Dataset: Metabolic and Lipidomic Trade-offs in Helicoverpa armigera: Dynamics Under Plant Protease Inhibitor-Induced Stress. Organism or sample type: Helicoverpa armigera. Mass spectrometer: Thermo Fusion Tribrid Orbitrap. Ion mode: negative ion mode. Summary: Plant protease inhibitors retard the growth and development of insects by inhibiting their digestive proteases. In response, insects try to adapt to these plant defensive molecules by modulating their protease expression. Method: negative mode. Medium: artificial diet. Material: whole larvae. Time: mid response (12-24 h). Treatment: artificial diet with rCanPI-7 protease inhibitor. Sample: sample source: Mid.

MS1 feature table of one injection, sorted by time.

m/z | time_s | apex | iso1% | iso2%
618.3206 | 197 | 2.7e4 | - | -
997.6287 | 197 | 2.6e4 | - | -
680.3269 | 197 | 2.1e4 | 39 | -
488.2951 | 197 | 1.6e4 | - | -
1145.6562 | 197 | 1.5e4 | - | -
686.3082 | 197 | 1.4e4 | - | -
339.2545 | 197 | 1.1e4 | - | -
449.2686 | 197 | 1.1e4 | - | -
596.3588 | 197 | 9.5e3 | - | -
566.4267 | 197 | 9.4e3 | - | -
567.3213 | 199 | 6.5e4 | 17 | -
862.5949 | 199 | 3.7e4 | 45 | 18
1077.6692 | 199 | 1.5e4 | 64 | -
574.3258 | 199 | 1.1e4 | - | -
566.3830 | 201 | 6.3e4 | 31 | -
567.3737 | 201 | 4.7e4 | - | -
479.3161 | 201 | 3.8e4 | - | -
583.3377 | 201 | 2.8e4 | 36 | -
540.3565 | 201 | 2.3e4 | - | -
931.5828 | 201 | 2.0e4 | 56 | -
1041.6165 | 201 | 1.8e4 | 66 | -
604.3383 | 201 | 1.5e4 | - | -
610.3753 | 201 | 1.2e4 | - | -
1129.6022 | 201 | 1.1e4 | - | -
618.3081 | 201 | 1.1e4 | - | -
615.3536 | 201 | 1.0e4 | - | -
692.2144 | 201 | 1.0e4 | - | -
562.3810 | 201 | 9.0e3 | - | -
590.3227 | 202 | 5.7e4 | 31 | -
566.3077 | 202 | 5.3e4 | 44 | -
479.2753 | 202 | 3.5e4 | - | -
566.3981 | 202 | 3.3e4 | 28 | -
566.2932 | 202 | 1.6e4 | - | -
567.3053 | 202 | 1.6e4 | - | -
566.4117 | 202 | 1.5e4 | - | -
479.2629 | 202 | 1.1e4 | - | -
623.2183 | 202 | 1.1e4 | - | -
624.2242 | 204 | 1.0e4 | - | -
637.4328 | 206 | 2.3e4 | - | -
562.3675 | 206 | 2.1e4 | - | -
442.2974 | 206 | 2.1e4 | 32 | -
570.3730 | 206 | 1.9e4 | - | -
475.2042 | 206 | 1.9e4 | - | -
481.4176 | 206 | 1.8e4 | - | -
578.2187 | 206 | 1.1e4 | - | -
780.2653 | 206 | 9.6e3 | - | -
1135.6190 | 208 | 5.8e4 | 64 | 27
979.5794 | 208 | 5.8e4 | 56 | 15
1047.5670 | 208 | 2.3e4 | 56 | -
478.3272 | 208 | 1.8e4 | - | -
576.2722 | 208 | 1.3e4 | - | -
281.2487 | 209 | 8.9e4 | 15 | -
599.3218 | 209 | 2.3e4 | - | -
630.2438 | 209 | 1.7e4 | - | -
1125.5901 | 209 | 9.0e3 | - | -
428.2841 | 209 | 8.9e3 | - | -
325.2752 | 211 | 6.7e4 | 18 | -
888.6099 | 211 | 6.1e4 | 52 | 20
608.2530 | 211 | 4.6e4 | 26 | -
562.2582 | 211 | 1.9e4 | - | -
327.2545 | 211 | 1.9e4 | - | -
488.3599 | 211 | 1.7e4 | - | -
538.3367 | 211 | 1.5e4 | - | -
521.3350 | 211 | 1.5e4 | - | -
428.3022 | 211 | 1.4e4 | - | -
598.2550 | 211 | 1.1e4 | - | -
424.3434 | 211 | 1.1e4 | - | -
660.2627 | 211 | 9.1e3 | - | -
545.2831 | 213 | 7.3e4 | - | -
613.2700 | 213 | 3.8e4 | - | -
445.2840 | 213 | 2.4e4 | 38 | 42
910.5923 | 213 | 2.2e4 | 62 | -
481.3128 | 213 | 1.6e4 | - | -
819.6225 | 213 | 1.5e4 | - | -
472.3041 | 213 | 1.3e4 | - | -
467.2658 | 213 | 1.3e4 | - | -
554.2313 | 213 | 1.3e4 | - | -
494.2851 | 213 | 1.2e4 | - | -
998.6448 | 215 | 2.3e4 | - | -
539.2657 | 215 | 1.7e4 | - | -
681.2582 | 215 | 1.7e4 | - | -
978.5797 | 215 | 1.7e4 | - | -
625.3103 | 215 | 1.6e4 | - | -
409.3207 | 215 | 1.5e4 | - | -
1066.6314 | 215 | 1.4e4 | - | -
409.3284 | 215 | 1.2e4 | - | -
754.2939 | 215 | 9.0e3 | - | -
1057.6030 | 217 | 1.5e4 | - | -
563.2735 | 217 | 1.3e4 | - | -
1134.6183 | 217 | 1.2e4 | - | -
607.2540 | 217 | 1.2e4 | - | -
592.2755 | 217 | 9.7e3 | - | -
749.2452 | 217 | 8.9e3 | - | -
930.6568 | 218 | 5.8e4 | 58 | -
962.5772 | 218 | 2.1e4 | 66 | -
638.4360 | 218 | 1.2e4 | - | -
342.2652 | 220 | 3.6e4 | 18 | -
473.2835 | 220 | 2.4e4 | 25 | -
619.3117 | 220 | 1.8e4 | - | -
669.4014 | 220 | 1.4e4 | 42 | -
677.2431 | 220 | 1.3e4 | - | -
1115.5540 | 220 | 1.2e4 | - | -
538.2506 | 220 | 1.2e4 | - | -
459.2967 | 222 | 3.4e4 | 40 | -
833.2838 | 222 | 1.2e4 | - | -
651.3256 | 222 | 1.1e4 | - | -
535.2538 | 222 | 9.3e3 | - | -
537.3289 | 224 | 2.4e4 | - | -
505.2928 | 224 | 1.1e4 | - | -
536.2533 | 225 | 3.7e4 | 29 | -
676.2403 | 225 | 3.6e4 | - | -
744.2279 | 225 | 3.1e4 | 35 | -
504.3100 | 225 | 2.9e4 | - | -
760.2812 | 225 | 2.2e4 | - | -
660.3505 | 225 | 1.9e4 | - | -
364.2627 | 225 | 1.6e4 | - | -
626.3031 | 225 | 1.6e4 | - | -
907.2878 | 225 | 1.4e4 | - | -
625.3365 | 225 | 9.4e3 | - | -
766.2185 | 225 | 9.2e3 | - | -
750.2446 | 227 | 5.9e4 | 39 | 11
374.2914 | 227 | 3.3e4 | 33 | -
832.2807 | 227 | 2.9e4 | - | -
900.2678 | 227 | 2.2e4 | - | -
812.2155 | 227 | 2.2e4 | 40 | -
854.2714 | 227 | 1.1e4 | - | -
358.2520 | 229 | 7.9e4 | 20 | 30
838.2972 | 229 | 6.2e4 | 34 | -
717.4228 | 229 | 3.7e4 | 47 | -
692.2935 | 229 | 3.1e4 | - | -
974.2715 | 229 | 2.1e4 | 46 | -
671.4175 | 229 | 2.1e4 | 40 | -
698.2311 | 229 | 1.5e4 | - | -
395.2441 | 231 | 7.1e4 | 25 | -
906.2845 | 231 | 3.5e4 | - | -
604.2406 | 231 | 2.9e4 | - | -
707.3939 | 231 | 2.4e4 | 52 | 34
672.2282 | 231 | 2.1e4 | 34 | 35
397.1689 | 231 | 1.9e4 | - | -
426.1720 | 231 | 1.6e4 | - | -
740.2158 | 231 | 1.6e4 | 38 | -
880.2025 | 231 | 1.4e4 | 30 | -
968.2550 | 231 | 1.2e4 | 50 | -
896.2553 | 231 | 1.0e4 | - | -
808.2033 | 231 | 9.8e3 | - | -
762.2779 | 231 | 9.1e3 | - | -
381.3014 | 231 | 9.0e3 | - | -
599.3209 | 232 | 4.3e4 | 30 | -
818.2323 | 232 | 4.1e4 | 35 | -
948.1900 | 232 | 1.2e4 | - | -
1022.1948 | 232 | 9.4e3 | - | -
329.0471 | 234 | 3.5e4 | - | -
886.2197 | 234 | 2.5e4 | 35 | -
401.0866 | 234 | 2.5e4 | - | -
257.2123 | 234 | 2.0e4 | - | -
622.3340 | 234 | 2.0e4 | 41 | -
758.3092 | 234 | 9.3e3 | - | -
385.2709 | 234 | 8.9e3 | - | -
350.2701 | 236 | 4.2e4 | 20 | -
442.1667 | 236 | 2.8e4 | 23 | -
653.4278 | 236 | 1.5e4 | - | -
954.2073 | 236 | 1.5e4 | - | -
828.2683 | 236 | 1.5e4 | 34 | -
690.3219 | 236 | 1.4e4 | 42 | -
437.0634 | 236 | 9.3e3 | - | -
525.3352 | 238 | 7.6e4 | 33 | -
337.1998 | 238 | 2.6e4 | 18 | -
1042.2589 | 238 | 9.9e3 | 46 | -
457.2809 | 240 | 2.3e4 | - | -
524.2999 | 240 | 1.6e4 | - | -
363.2155 | 240 | 9.7e3 | - | -
429.2858 | 241 | 1.5e4 | - | -
631.3315 | 243 | 2.4e4 | 32 | -
553.3154 | 243 | 2.2e4 | 32 | 27
473.3275 | 243 | 2.1e4 | 32 | -
397.3072 | 243 | 1.8e4 | - | -
580.3386 | 243 | 9.0e3 | - | -
581.3699 | 245 | 4.2e4 | 31 | -
707.4380 | 245 | 1.6e4 | 51 | -
320.7750 | 245 | 1.0e4 | - | -
437.3273 | 247 | 1.1e4 | - | -
699.3190 | 247 | 1.1e4 | - | -
519.2521 | 248 | 9.3e4 | 36 | 37
396.1246 | 248 | 1.1e4 | - | -
351.1270 | 250 | 1.4e4 | - | -
326.9035 | 250 | 1.4e4 | - | -
546.2713 | 250 | 9.9e3 | - | -
573.3143 | 253 | 1.5e4 | - | -
466.2940 | 255 | 4.4e4 | 21 | -
580.3625 | 255 | 2.2e4 | - | -
583.3431 | 255 | 2.0e4 | 45 | -
414.3015 | 255 | 1.3e4 | - | -
418.2964 | 255 | 1.0e4 | - | -
394.8911 | 257 | 3.9e4 | - | -
362.7144 | 259 | 2.3e4 | - | -
492.3099 | 259 | 2.0e4 | - | -
436.1924 | 260 | 3.6e4 | 30 | -
452.1874 | 260 | 3.0e4 | - | -
312.2545 | 260 | 2.9e4 | 19 | -
566.1801 | 260 | 1.7e4 | - | -
